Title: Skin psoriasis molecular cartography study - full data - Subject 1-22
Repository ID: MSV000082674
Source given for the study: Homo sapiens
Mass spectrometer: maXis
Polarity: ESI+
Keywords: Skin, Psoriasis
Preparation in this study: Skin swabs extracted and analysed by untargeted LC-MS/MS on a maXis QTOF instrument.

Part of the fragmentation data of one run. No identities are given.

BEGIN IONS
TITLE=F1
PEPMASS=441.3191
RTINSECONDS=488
80.9528 19
90.9736 20
153.1637 26
180.9480 21
184.8929 28
234.0815 19
245.1247 17
271.1244 17
294.0172 13
307.1513 13
331.0898 17
340.9211 15
346.7933 11
357.0524 17
365.2009 11
370.9332 13
397.9843 15
398.7938 12
424.2127 19
439.4996 14
441.3186 100
END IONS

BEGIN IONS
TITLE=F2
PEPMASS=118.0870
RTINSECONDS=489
117.9743 18
118.0866 100
END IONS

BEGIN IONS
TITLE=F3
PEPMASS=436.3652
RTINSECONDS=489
89.0592 72
177.0020 62
183.2073 51
184.8848 84
195.1324 66
216.9340 64
223.1116 46
271.8090 49
306.8448 76
323.9449 21
366.7868 58
368.2350 31
391.3417 32
392.3333 47
393.3578 64
411.2438 45
419.3339 38
427.3343 56
436.3688 100
END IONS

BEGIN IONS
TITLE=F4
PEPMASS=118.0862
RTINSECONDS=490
91.6650 2
118.0857 100
END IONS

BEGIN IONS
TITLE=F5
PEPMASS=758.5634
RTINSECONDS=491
117.0885 18
125.1341 16
184.0706 11
184.8902 11
185.8917 11
215.0613 10
216.9136 10
218.9267 13
223.9140 12
239.1484 15
247.3052 14
284.3055 11
299.2918 9
333.0170 13
356.7257 11
388.8681 10
444.8608 10
460.9281 10
464.7602 11
496.7715 12
500.2914 11
500.8251 11
509.4527 12
539.7144 8
541.0916 11
577.2077 11
591.5281 11
617.5248 8
619.6559 9
644.6054 10
689.8488 11
693.9117 11
734.9926 15
741.5446 10
756.1018 7
758.5542 100
END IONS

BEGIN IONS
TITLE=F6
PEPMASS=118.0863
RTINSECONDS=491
117.9787 15
118.0868 100
END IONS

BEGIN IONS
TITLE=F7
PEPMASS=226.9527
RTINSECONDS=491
80.9456 46
90.9741 100
97.0170 41
116.9724 50
117.9592 61
119.9736 42
127.9720 18
145.9534 38
150.0234 5
158.9660 51
161.9691 56
162.9725 64
187.9819 37
202.9968 51
209.1494 56
END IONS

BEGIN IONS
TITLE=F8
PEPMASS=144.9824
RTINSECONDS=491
121.9669 48
144.9835 100
END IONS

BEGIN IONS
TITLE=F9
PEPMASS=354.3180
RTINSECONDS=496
101.0368 29
113.0784 76
117.0736 44
120.9862 47
182.0282 34
184.8884 95
190.9043 43
205.1355 32
216.9373 19
217.0778 32
226.9468 39
227.0157 43
286.2297 31
313.2924 59
315.3020 36
331.2987 100
332.3016 64
334.1720 10
350.3197 36
354.3173 88
END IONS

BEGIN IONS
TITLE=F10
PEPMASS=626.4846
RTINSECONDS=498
140.0652 24
141.1647 37
161.0874 30
177.1106 32
217.0426 38
221.1267 24
226.9468 30
227.2493 34
241.1387 24
252.9583 36
283.2140 58
285.8833 29
288.8050 35
296.8569 26
299.2972 24
358.3537 22
365.2849 32
382.7809 31
436.7849 28
439.1979 34
443.8974 29
444.2409 27
459.7982 25
482.6858 24
493.0350 37
533.9298 24
537.6893 22
545.6751 22
555.7659 24
556.7036 23
557.8486 34
609.5035 24
610.4715 25
613.3384 36
624.9081 25
626.4922 100
END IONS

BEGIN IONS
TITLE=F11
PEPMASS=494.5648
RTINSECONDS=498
132.1252 33
158.9625 36
184.8958 37
184.9255 53
213.0430 34
233.7959 31
239.1486 37
240.2659 20
262.8935 25
295.0922 21
310.8348 35
345.7874 16
358.9711 31
360.7700 24
363.1679 27
387.8146 29
414.9331 23
415.7799 32
451.3840 22
452.4744 35
457.7586 4
479.3896 16
491.5089 18
494.5661 100
END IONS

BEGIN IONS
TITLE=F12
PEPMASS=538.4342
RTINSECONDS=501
89.0592 22
166.0885 27
184.8902 54
205.0954 30
206.8786 28
242.8487 23
264.0129 25
279.2732 31
283.1736 31
299.9714 26
302.8083 14
311.1676 51
350.8925 50
360.7848 22
366.7793 28
405.3591 20
435.1076 21
441.7133 25
445.8761 25
476.6726 20
488.7753 23
490.1960 20
491.9052 21
492.6991 19
493.4089 29
493.4452 32
494.4304 27
497.4054 28
502.7400 27
521.2130 33
523.4301 33
530.5127 17
538.4323 100
END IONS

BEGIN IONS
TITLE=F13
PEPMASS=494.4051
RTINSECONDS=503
133.0864 99
140.0673 64
184.8927 71
205.1066 64
210.7911 51
239.1524 84
242.8453 58
243.0343 33
302.8426 47
322.8614 48
340.6969 81
343.3194 73
346.7810 92
351.8125 59
376.7252 68
381.3425 32
395.7623 62
404.7426 41
405.7310 90
425.2325 64
449.3910 51
449.5141 26
450.3962 71
475.2539 42
475.7178 73
477.3709 100
478.3707 23
492.2708 44
492.4207 41
END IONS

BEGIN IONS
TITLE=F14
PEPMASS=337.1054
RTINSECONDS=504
114.1026 65
151.0257 48
168.0335 36
176.0273 52
212.2454 28
242.0869 44
303.9091 32
308.8991 35
311.2935 43
313.8134 43
316.1986 22
328.1300 5
335.1750 42
335.2115 39
337.1031 100
END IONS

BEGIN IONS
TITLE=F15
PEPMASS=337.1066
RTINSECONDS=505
136.0683 12
181.2027 14
190.9012 24
226.9584 25
237.1144 19
259.8623 13
262.1555 20
269.9145 19
321.3309 32
337.1055 100
END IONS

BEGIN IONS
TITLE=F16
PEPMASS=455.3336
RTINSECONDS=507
184.8929 49
201.2079 40
216.9194 18
252.8696 34
277.8597 37
284.8185 37
288.8283 20
309.2068 49
317.0053 31
320.8573 39
343.7827 24
380.8111 29
390.8110 20
400.8091 42
422.7645 28
424.9295 5
434.7842 40
439.7976 31
452.5204 46
453.5204 100
455.3387 97
END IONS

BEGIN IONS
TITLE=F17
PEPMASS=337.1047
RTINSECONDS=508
107.9676 95
167.0840 71
184.8902 92
188.9124 78
221.2448 9
242.8486 78
269.3042 74
273.9435 100
276.8665 69
295.1670 38
319.2427 63
END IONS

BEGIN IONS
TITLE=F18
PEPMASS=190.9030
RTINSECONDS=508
78.9795 100
122.9620 46
151.9409 31
170.9998 27
172.0907 30
186.0028 55
END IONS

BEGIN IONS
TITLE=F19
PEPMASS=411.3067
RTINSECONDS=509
184.8983 14
195.0769 2
203.0647 13
267.1813 9
279.7982 12
298.2145 13
324.3278 16
326.9214 7
331.6747 13
337.2603 15
343.0127 10
351.2425 16
358.2366 10
374.9102 18
388.6916 15
403.2204 9
409.3270 12
411.3106 100
END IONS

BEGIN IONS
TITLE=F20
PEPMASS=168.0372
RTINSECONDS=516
89.1172 12
109.0775 73
115.8526 100
125.0783 100
END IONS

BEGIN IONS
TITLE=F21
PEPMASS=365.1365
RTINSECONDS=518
158.9671 41
197.9387 28
203.1240 4
252.8851 35
277.0315 30
282.8188 40
318.8659 25
344.7930 32
350.8436 31
363.1595 39
363.3451 28
365.1359 100
END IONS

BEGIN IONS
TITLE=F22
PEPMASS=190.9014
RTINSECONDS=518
150.1036 15
190.8984 100
END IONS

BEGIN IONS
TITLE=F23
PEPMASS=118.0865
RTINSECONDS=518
118.0845 100
118.1059 36
END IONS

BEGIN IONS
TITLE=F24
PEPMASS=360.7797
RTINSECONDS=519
82.9431 30
90.9774 33
158.9677 61
163.0792 28
190.9014 46
226.9526 100
240.9719 30
260.8794 33
328.8690 41
337.9289 37
359.1894 26
END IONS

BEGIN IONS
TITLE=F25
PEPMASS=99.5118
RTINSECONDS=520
88.0023 48
95.0029 35
97.0134 100
98.0044 89
END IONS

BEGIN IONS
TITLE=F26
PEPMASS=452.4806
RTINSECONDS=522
98.9236 14
158.9772 14
168.0411 10
184.8819 9
184.9035 11
189.0161 12
189.0543 12
203.0645 13
204.9841 12
226.9523 21
242.2168 11
270.7478 8
290.8451 15
301.1395 23
302.2650 6
315.1494 14
320.8712 4
396.8267 17
397.3853 13
405.8710 14
406.7486 8
409.8416 14
413.2656 100
413.7304 3
413.9973 4
414.0823 6
414.2637 10
416.8295 6
423.2546 14
423.7128 12
431.2674 12
436.2108 10
438.2643 14
450.3826 11
END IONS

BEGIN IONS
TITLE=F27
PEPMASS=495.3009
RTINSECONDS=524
87.0556 9
118.9891 15
155.8942 17
158.9697 11
169.1977 11
179.0389 15
184.8928 14
200.8638 10
253.8788 12
268.9746 12
284.8216 13
300.8291 11
346.7783 4
392.2386 14
418.1173 10
432.3830 2
449.4006 12
462.2047 6
479.3626 7
495.2981 100
END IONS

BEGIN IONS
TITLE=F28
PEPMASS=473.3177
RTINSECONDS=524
86.0937 35
138.9074 25
162.9064 27
184.8874 27
208.9135 41
218.9207 24
250.0700 24
251.2723 27
263.1638 28
302.8288 34
305.0052 30
305.1335 29
306.1377 33
306.8342 16
306.8969 34
339.8132 19
356.8156 19
361.1934 100
364.0808 27
374.8678 20
386.7303 21
394.4070 28
397.8770 7
417.2535 34
418.2696 35
421.4817 15
430.8425 37
451.7592 16
453.7134 15
471.1285 30
471.3268 21
473.3208 55
END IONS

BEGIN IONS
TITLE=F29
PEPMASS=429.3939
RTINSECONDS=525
90.9735 55
104.0602 45
109.1000 100
127.1123 54
181.0769 48
183.0296 42
184.8928 46
190.9204 43
218.9207 34
227.0692 40
278.8379 38
322.0047 28
333.0929 23
342.7696 66
360.2749 29
384.7406 39
389.3501 31
393.3686 32
411.4209 13
412.4094 39
427.2436 32
427.3011 73
427.3481 47
END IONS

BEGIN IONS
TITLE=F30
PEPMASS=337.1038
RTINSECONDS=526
151.0184 13
168.0394 38
193.0828 32
212.1585 43
252.1365 44
256.2664 33
300.9877 24
303.3064 38
310.8939 37
319.2709 26
321.3202 24
322.0975 39
337.1043 100
END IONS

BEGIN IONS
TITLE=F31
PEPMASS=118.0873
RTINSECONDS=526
97.0091 25
115.5255 19
115.9661 18
118.0859 100
END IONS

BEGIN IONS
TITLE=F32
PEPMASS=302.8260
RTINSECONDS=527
104.0076 14
131.0896 62
135.9269 42
140.0673 42
162.9069 51
178.8980 62
180.9127 46
230.8836 28
243.8844 50
251.8904 49
259.9040 43
261.8987 40
262.8544 33
262.8899 46
267.2593 13
279.9040 100
279.9345 45
301.1362 37
301.2880 38
END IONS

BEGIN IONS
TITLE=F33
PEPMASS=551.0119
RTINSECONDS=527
173.1563 62
175.0344 88
184.8874 51
190.9068 79
193.1961 66
208.1786 100
236.1236 75
250.7590 59
254.2908 57
272.6978 85
283.1768 97
286.8787 69
321.9335 53
338.9344 85
340.7778 68
375.1412 56
380.1750 59
384.7236 66
385.0005 50
385.9099 59
417.3455 59
419.2116 63
446.7116 76
451.1807 51
475.2802 69
477.6668 47
485.6946 75
486.7291 46
488.9333 84
509.6768 47
511.7749 71
528.5087 91
529.4827 54
536.9896 87
538.0114 76
540.4210 72
END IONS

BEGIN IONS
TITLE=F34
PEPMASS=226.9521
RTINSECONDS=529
90.9773 42
119.9800 49
127.1076 32
132.9627 38
142.9928 47
143.0546 24
158.9661 100
161.9720 48
163.9714 58
179.9765 27
186.9864 25
211.2070 15
226.9495 36
END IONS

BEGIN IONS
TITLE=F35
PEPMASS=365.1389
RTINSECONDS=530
80.9492 33
82.9431 39
168.0362 28
184.8956 56
225.0935 35
227.9509 40
231.0891 28
239.8898 22
243.0996 28
252.8790 69
363.1902 34
365.1372 100
END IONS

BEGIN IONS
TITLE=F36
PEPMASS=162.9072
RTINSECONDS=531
114.9558 100
117.9614 98
130.0244 41
134.9645 78
135.9687 78
146.0518 94
END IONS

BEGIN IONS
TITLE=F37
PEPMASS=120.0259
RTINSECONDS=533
78.2778 5
99.5109 51
100.5117 58
108.5169 100
109.0152 72
111.5265 57
114.7298 5
117.5255 65
117.9677 41
END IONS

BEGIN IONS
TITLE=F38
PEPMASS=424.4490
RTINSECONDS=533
90.9780 37
130.9985 20
158.9671 24
182.9596 28
184.8899 16
192.1474 22
200.0390 32
292.7977 23
325.1263 6
338.0197 31
353.6680 27
358.7707 20
379.9770 6
383.7412 26
418.8653 26
420.7594 19
422.2000 22
422.2531 27
424.4512 100
END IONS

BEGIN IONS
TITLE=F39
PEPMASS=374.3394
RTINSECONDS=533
132.0838 58
150.0889 55
193.8652 80
201.8623 51
207.9232 30
212.1005 87
213.8324 34
251.9312 24
262.8929 86
263.9253 41
285.0094 100
313.1551 64
320.7785 74
330.7928 21
335.8667 70
372.2663 41
END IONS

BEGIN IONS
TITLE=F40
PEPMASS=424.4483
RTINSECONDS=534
89.0571 42
184.8872 36
200.8580 40
204.9583 46
222.0376 21
242.8482 35
269.1863 29
276.8230 50
280.2702 33
285.8153 29
310.8269 46
351.1265 48
353.1820 55
360.7766 39
362.7730 39
397.2305 30
398.8050 28
400.8442 25
408.1609 22
422.3306 39
422.8374 34
424.4434 100
END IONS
